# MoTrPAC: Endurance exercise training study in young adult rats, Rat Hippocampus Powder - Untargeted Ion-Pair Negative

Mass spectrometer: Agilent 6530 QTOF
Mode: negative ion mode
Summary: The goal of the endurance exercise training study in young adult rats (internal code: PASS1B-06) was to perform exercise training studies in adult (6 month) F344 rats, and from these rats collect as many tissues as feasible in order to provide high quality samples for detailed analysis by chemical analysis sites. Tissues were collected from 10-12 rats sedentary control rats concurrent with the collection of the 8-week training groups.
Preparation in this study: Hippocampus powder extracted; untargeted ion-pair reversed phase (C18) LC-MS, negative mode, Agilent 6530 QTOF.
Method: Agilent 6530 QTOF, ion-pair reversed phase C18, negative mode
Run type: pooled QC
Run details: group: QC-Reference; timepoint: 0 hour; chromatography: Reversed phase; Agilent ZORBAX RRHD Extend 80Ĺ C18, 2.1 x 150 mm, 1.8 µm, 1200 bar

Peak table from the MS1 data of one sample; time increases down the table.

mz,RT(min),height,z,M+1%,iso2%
612.915,4.11,6.3e2,-,-,-
638.975,4.12,7.4e2,-,-,-
580.987,4.12,7.2e2,-,-,-
374.993,4.12,6.0e2,-,-,-
118.925,4.14,9.9e2,-,-,-
789.877,4.14,8.2e2,-,-,-
463.014,4.14,6.8e2,-,-,-
674.941,4.14,5.9e2,-,-,-
574.946,4.16,9.7e2,-,-,-
159.940,4.16,9.4e2,-,-,-
130.944,4.17,9.2e2,-,-,-
199.852,4.24,7.5e2,-,-,-
132.030,4.25,1.4e3,-,-,-
216.854,4.25,1.2e3,-,-,-
231.955,4.27,1.7e3,-,-,-
165.005,4.32,1.6e3,-,-,-
167.021,4.32,1.1e3,-,-,-
183.016,4.34,1.5e3,-,-,-
715.954,4.37,6.0e2,-,-,-
118.925,4.39,8.3e2,-,-,-
605.908,4.40,7.5e2,-,-,-
516.954,4.47,7.0e2,-,-,-
234.977,4.54,9.7e2,-,-,-
529.924,4.54,9.0e2,-,-,-
611.924,4.54,8.1e2,-,-,-
605.914,4.54,7.2e2,-,-,-
690.917,4.54,7.2e2,-,-,-
692.912,4.54,6.2e2,-,-,-
576.938,4.54,6.1e2,-,-,-
480.986,4.55,9.5e2,-,-,-
1122.956,4.57,6.4e2,-,-,-
716.979,4.59,7.3e2,-,-,-
732.939,4.59,7.2e2,-,-,-
197.032,4.62,1.3e3,-,-,-
159.940,4.64,1.1e3,-,-,-
1080.942,4.64,8.7e2,-,-,-
117.930,4.64,7.9e2,-,-,-
634.975,4.64,6.3e2,-,-,-
124.008,4.65,8.9e2,-,-,-
199.851,4.65,7.7e2,-,-,-
609.098,4.65,6.5e2,-,-,-
419.029,4.65,6.3e2,-,-,-
693.937,4.65,5.9e2,-,-,-
668.045,4.65,5.8e2,-,-,-
586.039,4.67,6.9e2,-,-,-
736.925,4.67,6.9e2,-,-,-
540.009,4.67,6.8e2,-,-,-
940.003,4.67,6.1e2,-,-,-
118.926,4.69,1.1e3,-,-,-
580.022,4.69,8.2e2,-,-,-
681.993,4.69,7.9e2,-,-,-
498.023,4.70,7.0e2,-,-,-
486.067,4.70,6.4e2,-,-,-
662.027,4.70,6.4e2,-,-,-
165.008,4.72,8.3e2,-,-,-
731.915,4.72,6.8e2,-,-,-
558.970,4.72,5.8e2,-,-,-
474.967,4.74,8.1e2,-,-,-
538.998,4.74,7.3e2,-,-,-
1052.944,4.74,6.6e2,-,-,-
141.017,4.79,1.1e3,-,-,-
607.901,4.79,6.8e2,-,-,-
611.928,4.82,6.4e2,-,-,-
547.121,4.84,2.0e3,-,-,-
463.011,4.84,7.6e2,-,-,-
216.855,4.84,6.5e2,-,-,-
669.940,4.84,6.0e2,-,-,-
99.926,4.85,1.4e3,-,-,-
714.884,4.85,5.8e2,-,-,-
428.026,4.87,1.2e3,-,-,-
435.963,4.87,6.7e2,-,-,-
156.944,4.89,1.0e3,-,-,-
769.918,4.89,8.4e2,-,-,-
569.103,4.89,6.6e2,-,-,-
605.036,4.90,1.0e3,-,-,-
656.944,4.90,7.7e2,-,-,-
668.938,4.90,5.8e2,-,-,-
487.101,4.92,1.8e3,-,-,-
714.954,4.92,1.0e3,-,-,-
142.991,4.92,8.7e2,-,-,-
132.924,4.94,7.0e2,-,-,-
747.894,4.94,6.8e2,-,-,-
638.972,4.95,8.6e2,-,-,-
217.004,4.99,1.3e3,-,-,-
531.920,4.99,8.7e2,-,-,-
611.920,5.00,1.1e3,-,-,-
574.944,5.00,9.2e2,-,-,-
764.898,5.00,6.1e2,-,-,-
740.879,5.00,5.8e2,-,-,-
656.951,5.02,7.4e2,-,-,-
787.890,5.02,6.5e2,-,-,-
498.984,5.04,9.5e2,-,-,-
516.953,5.04,5.9e2,-,-,-
771.902,5.04,5.8e2,-,-,-
201.957,5.07,1.3e3,-,-,-
729.898,5.07,8.3e2,-,-,-
658.947,5.07,6.3e2,-,-,-
1052.947,5.07,6.2e2,-,-,-
435.966,5.10,7.9e2,-,-,-
965.999,5.10,6.6e2,-,-,-
692.920,5.10,6.5e2,-,-,-
529.924,5.12,1.3e3,-,-,-
982.021,5.12,1.1e3,-,-,-
426.084,5.12,1.0e3,-,-,-
687.909,5.12,8.5e2,-,-,-
480.989,5.12,7.9e2,-,-,-
474.968,5.12,7.6e2,-,-,-
674.944,5.12,7.3e2,-,-,-
705.894,5.12,7.0e2,-,-,-
1080.942,5.12,5.8e2,-,-,-
668.945,5.14,6.4e2,-,-,-
425.080,5.15,2.1e3,-,-,-
216.854,5.15,8.7e2,-,-,-
159.940,5.17,1.2e3,-,-,-
774.924,5.17,5.8e2,-,-,-
629.925,5.19,1.0e3,-,-,-
598.952,5.19,9.4e2,-,-,-
141.017,5.19,9.1e2,-,-,-
504.999,5.19,7.8e2,-,-,-
525.899,5.19,6.2e2,-,-,-
770.908,5.19,6.2e2,-,-,-
511.951,5.20,1.0e3,-,-,-
445.054,5.22,1.2e3,-,-,-
744.926,5.22,9.9e2,-,-,-
611.928,5.24,7.4e2,-,-,-
769.914,5.24,7.3e2,-,-,-
586.934,5.24,6.6e2,-,-,-
556.970,5.25,1.1e3,-,-,-
117.929,5.25,8.0e2,-,-,-
747.870,5.25,7.5e2,-,-,-
504.935,5.25,6.4e2,-,-,-
905.840,5.25,5.8e2,-,-,-
234.976,5.27,1.0e3,-,-,-
516.953,5.27,7.3e2,-,-,-
784.911,5.27,6.1e2,-,-,-
616.936,5.27,6.1e2,-,-,-
707.882,5.29,7.5e2,-,-,-
668.937,5.29,7.0e2,-,-,-
635.938,5.29,6.6e2,-,-,-
593.953,5.30,1.0e3,-,-,-
553.937,5.30,6.9e2,-,-,-
533.956,5.30,6.0e2,-,-,-
704.910,5.32,9.1e2,-,-,-
732.925,5.32,6.6e2,-,-,-
982.027,5.34,7.2e2,-,-,-
689.911,5.35,7.5e2,-,-,-
667.926,5.35,6.3e2,-,-,-
783.839,5.37,6.0e2,-,-,-
621.883,5.39,6.6e2,-,-,-
982.022,5.40,9.0e2,-,-,-
135.031,5.44,1.4e3,-,-,-
955.971,5.44,1.0e3,-,-,-
959.794,5.44,6.0e2,-,-,-
573.969,5.47,7.3e2,-,-,-
159.940,5.49,1.2e3,-,-,-
608.908,5.49,7.1e2,-,-,-
687.919,5.49,6.5e2,-,-,-
685.910,5.50,8.1e2,-,-,-
616.926,5.54,7.6e2,-,-,-
644.889,5.54,7.0e2,-,-,-
511.951,5.54,6.7e2,-,-,-
1122.958,5.55,7.0e2,-,-,-
1080.940,5.55,6.7e2,-,-,-
586.936,5.57,8.0e2,-,-,-
763.891,5.57,7.0e2,-,-,-
435.966,5.57,6.6e2,-,-,-
762.895,5.57,6.1e2,-,-,-
258.864,5.59,6.7e2,-,-,-
785.884,5.59,6.2e2,-,-,-
291.990,5.60,6.4e2,-,-,-
485.033,5.62,1.5e3,-,-,-
201.958,5.62,1.3e3,-,-,-
669.936,5.62,6.9e2,-,-,-
132.923,5.62,6.5e2,-,-,-
433.178,5.64,9.1e2,-,-,-
967.846,5.64,7.9e2,-,-,-
591.969,5.64,6.4e2,-,-,-
156.945,5.64,5.8e2,-,-,-
730.204,5.65,1.3e3,-,-,-
611.926,5.65,8.4e2,-,-,-
1051.947,5.67,1.6e3,-,-,-
439.044,5.67,1.5e3,-,-,-
521.047,5.67,1.2e3,-,-,-
554.981,5.67,9.6e2,-,-,-
748.124,5.67,9.3e2,-,-,-
615.950,5.67,6.9e2,-,-,-
629.921,5.69,1.0e3,-,-,-
605.908,5.69,9.3e2,-,-,-
586.096,5.69,8.4e2,-,-,-
1040.035,5.69,8.1e2,-,-,-
744.918,5.69,7.9e2,-,-,-
475.010,5.69,7.9e2,-,-,-
871.891,5.69,6.9e2,-,-,-
382.030,5.70,9.6e2,-,-,-
636.986,5.70,8.8e2,-,-,-
130.945,5.72,2.2e3,-,-,-
142.991,5.74,8.8e2,-,-,-
529.920,5.74,7.6e2,-,-,-
291.988,5.77,1.0e3,-,-,-
1052.948,5.80,8.5e2,-,-,-
529.928,5.82,7.8e2,-,-,-
115.921,5.87,6.6e2,-,-,-
209.030,5.87,6.5e2,-,-,-
191.020,5.88,1.8e3,-,-,-
966.000,5.88,1.1e3,-,-,-
310.203,5.88,1.1e3,-,-,-
59.015,5.90,2.0e3,-,-,-
1023.980,5.93,1.4e3,1,32,-
582.067,5.97,2.0e3,-,-,-
298.024,5.97,1.8e3,-,-,-
96.970,5.97,1.4e3,-,-,-
196.895,5.97,1.3e3,-,-,-
702.026,5.97,1.1e3,-,-,-
526.825,5.97,8.9e2,-,-,-
744.760,5.98,1.8e3,-,-,-
800.003,5.98,1.7e3,-,-,-
630.818,5.98,1.6e3,-,-,-
532.841,5.98,1.6e3,-,-,-
153.869,5.98,1.2e3,-,-,-
836.096,5.98,1.1e3,-,-,-
412.883,5.98,1.0e3,-,-,-
750.776,5.98,1.0e3,-,-,-
864.718,5.98,8.8e2,-,-,-
842.735,5.98,7.9e2,-,-,-
962.695,5.98,6.4e2,-,-,-
652.799,6.00,1.3e3,-,-,-
919.962,6.00,8.1e2,-,-,-
314.905,6.00,6.5e2,-,-,-
766.738,6.00,6.4e2,-,-,-
646.782,6.02,1.4e3,-,-,-
456.011,6.03,2.2e3,1,44,78
132.901,6.03,1.4e3,-,-,-
155.866,6.03,1.3e3,-,-,-
137.892,6.03,9.9e2,-,-,-
438.941,6.05,6.2e2,-,-,-
611.144,6.07,1.2e3,-,-,-
99.926,6.07,6.7e2,-,-,-
197.808,6.37,8.5e2,-,-,-
195.812,6.37,7.3e2,-,-,-
419.049,6.43,2.1e3,-,-,-
526.170,6.43,1.4e3,-,-,-
549.035,6.43,8.5e2,-,-,-
422.057,6.43,7.4e2,-,-,-
307.034,6.43,6.8e2,-,-,-
459.007,6.45,1.0e3,-,-,-
534.071,6.45,7.8e2,-,-,-
583.053,6.45,7.8e2,-,-,-
537.078,6.45,7.1e2,-,-,-
531.061,6.47,2.1e3,1,32,-
425.065,6.47,1.1e3,-,-,-
559.009,6.47,7.8e2,-,-,-
459.003,6.48,1.3e3,-,-,-
483.024,6.48,1.1e3,-,-,-
643.074,6.48,1.0e3,-,-,-
565.018,6.48,8.4e2,-,-,-
406.317,6.48,7.4e2,-,-,-
655.041,6.48,6.9e2,-,-,-
525.047,6.48,6.5e2,-,-,-
389.038,6.48,6.5e2,-,-,-
447.047,6.48,5.9e2,-,-,-
501.053,6.50,1.3e3,-,-,-
613.064,6.52,9.8e2,-,-,-
368.971,6.52,7.3e2,-,-,-
477.004,6.52,5.8e2,-,-,-
471.039,6.53,1.2e3,-,-,-
535.009,6.53,1.0e3,-,-,-
441.029,6.53,9.5e2,-,-,-
453.008,6.57,1.3e3,-,-,-
647.017,6.57,7.4e2,-,-,-
401.016,6.57,6.6e2,-,-,-
201.038,6.58,2.1e3,-,-,-
1052.947,6.58,1.0e3,-,-,-
461.048,6.58,9.5e2,-,-,-
503.096,6.58,9.1e2,-,-,-
450.976,6.58,8.2e2,-,-,-
617.017,6.58,7.0e2,-,-,-
463.040,6.58,5.8e2,-,-,-
146.983,6.60,2.0e3,-,-,-
92.928,6.62,2.2e3,-,-,-
493.020,6.62,1.0e3,-,-,-
563.099,6.62,9.6e2,-,-,-
607.100,6.62,8.6e2,-,-,-
148.980,6.62,7.8e2,-,-,-
507.039,6.62,7.3e2,-,-,-
589.137,6.62,6.6e2,-,-,-
545.017,6.62,6.1e2,-,-,-
485.064,6.62,6.0e2,-,-,-
443.074,6.63,1.6e3,-,-,-
94.925,6.63,1.4e3,-,-,-
587.004,6.63,1.3e3,-,-,-
116.972,6.63,1.2e3,-,-,-
449.092,6.63,1.0e3,-,-,-
205.076,6.63,1.0e3,-,-,-
587.140,6.63,1.0e3,-,-,-
480.986,6.63,8.2e2,-,-,-
429.153,6.63,7.6e2,-,-,-
346.299,6.63,6.8e2,-,-,-
604.977,6.63,6.4e2,-,-,-
582.969,6.63,6.1e2,-,-,-
958.990,6.63,5.9e2,-,-,-
528.989,6.63,5.9e2,-,-,-
525.077,6.65,1.3e3,-,-,-
567.064,6.67,1.0e3,-,-,-
622.974,6.67,8.5e2,-,-,-
628.990,6.67,7.8e2,-,-,-
217.002,6.67,6.5e2,-,-,-
596.979,6.68,8.9e2,-,-,-
381.010,6.68,8.3e2,-,-,-
469.028,6.68,7.5e2,-,-,-
642.946,6.68,5.9e2,-,-,-
463.011,6.70,9.6e2,-,-,-
1062.013,6.70,9.6e2,-,-,-
680.962,6.70,9.4e2,-,-,-
487.097,6.70,7.8e2,-,-,-
456.996,6.70,7.1e2,-,-,-
540.973,6.70,6.8e2,-,-,-
1037.931,6.72,2.0e3,-,-,-
171.007,6.72,1.3e3,-,-,-
346.295,6.72,1.2e3,-,-,-
505.002,6.73,1.7e3,-,-,-
99.926,6.73,1.5e3,-,-,-
556.972,6.73,9.6e2,-,-,-
425.035,6.75,1.2e3,-,-,-
524.986,6.75,8.5e2,-,-,-
629.013,6.75,7.6e2,-,-,-
617.008,6.75,6.4e2,-,-,-
160.999,6.77,1.2e3,-,-,-
543.078,6.78,2.2e3,-,-,-
423.066,6.78,1.9e3,-,-,-
387.059,6.78,1.9e3,-,-,-
551.061,6.78,1.5e3,-,-,-
445.048,6.78,1.5e3,-,-,-
434.349,6.78,1.4e3,-,-,-
439.031,6.78,1.3e3,-,-,-
587.031,6.78,1.3e3,-,-,-
427.012,6.78,1.0e3,-,-,-
411.019,6.78,1.0e3,-,-,-
531.046,6.78,9.9e2,-,-,-
757.031,6.78,9.0e2,-,-,-
703.046,6.78,8.7e2,-,-,-
449.125,6.78,8.4e2,-,-,-
537.050,6.78,8.3e2,-,-,-
530.995,6.78,8.0e2,-,-,-
653.075,6.78,7.9e2,-,-,-
715.035,6.78,7.2e2,-,-,-
471.041,6.80,2.1e3,-,-,-
553.042,6.80,2.0e3,-,-,-
495.077,6.80,2.0e3,-,-,-
607.156,6.80,2.0e3,-,-,-
593.053,6.80,1.6e3,-,-,-
1024.042,6.80,1.5e3,-,-,-
659.095,6.80,1.5e3,-,-,-
727.169,6.80,1.4e3,-,-,-
583.034,6.80,1.3e3,-,-,-
446.995,6.80,1.3e3,-,-,-
393.076,6.80,1.2e3,-,-,-
645.133,6.80,1.1e3,-,-,-
507.069,6.80,1.1e3,-,-,-
615.076,6.80,1.0e3,-,-,-
677.125,6.80,9.1e2,-,-,-
679.069,6.80,9.0e2,-,-,-
473.071,6.80,9.0e2,-,-,-
569.018,6.80,8.2e2,-,-,-
577.078,6.80,8.0e2,-,-,-
774.997,6.80,7.1e2,-,-,-
465.018,6.80,6.6e2,-,-,-
261.030,6.80,6.0e2,-,-,-
555.074,6.82,2.1e3,-,-,-
637.081,6.82,2.0e3,-,-,-
595.095,6.82,1.9e3,-,-,-
519.105,6.82,1.8e3,-,-,-
641.097,6.82,1.7e3,-,-,-
701.116,6.82,1.6e3,-,-,-
719.110,6.82,1.6e3,-,-,-
449.058,6.82,1.5e3,-,-,-
345.010,6.82,1.5e3,-,-,-
426.079,6.82,1.5e3,-,-,-
539.086,6.82,1.2e3,-,-,-
643.095,6.82,1.2e3,-,-,-
489.041,6.82,1.1e3,-,-,-
305.055,6.82,1.1e3,-,-,-
631.062,6.82,1.0e3,-,-,-
487.009,6.82,9.5e2,-,-,-
713.061,6.82,8.8e2,-,-,-
300.043,6.82,8.7e2,-,-,-
508.083,6.82,7.4e2,-,-,-
188.018,6.82,7.3e2,-,-,-
803.093,6.82,6.5e2,-,-,-
767.124,6.83,9.9e2,-,-,-
577.016,6.83,9.8e2,-,-,-
539.033,6.83,7.6e2,-,-,-
574.094,6.83,6.4e2,-,-,-
457.002,6.83,6.1e2,-,-,-
477.006,6.83,6.1e2,-,-,-
1001.921,6.85,2.2e3,-,-,-
185.043,6.85,1.1e3,-,-,-
431.051,6.85,1.1e3,-,-,-
640.986,6.85,5.8e2,-,-,-
454.087,6.87,1.3e3,-,-,-
206.946,6.87,1.2e3,-,-,-
